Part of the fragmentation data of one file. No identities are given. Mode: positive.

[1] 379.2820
379.2821[1.000]
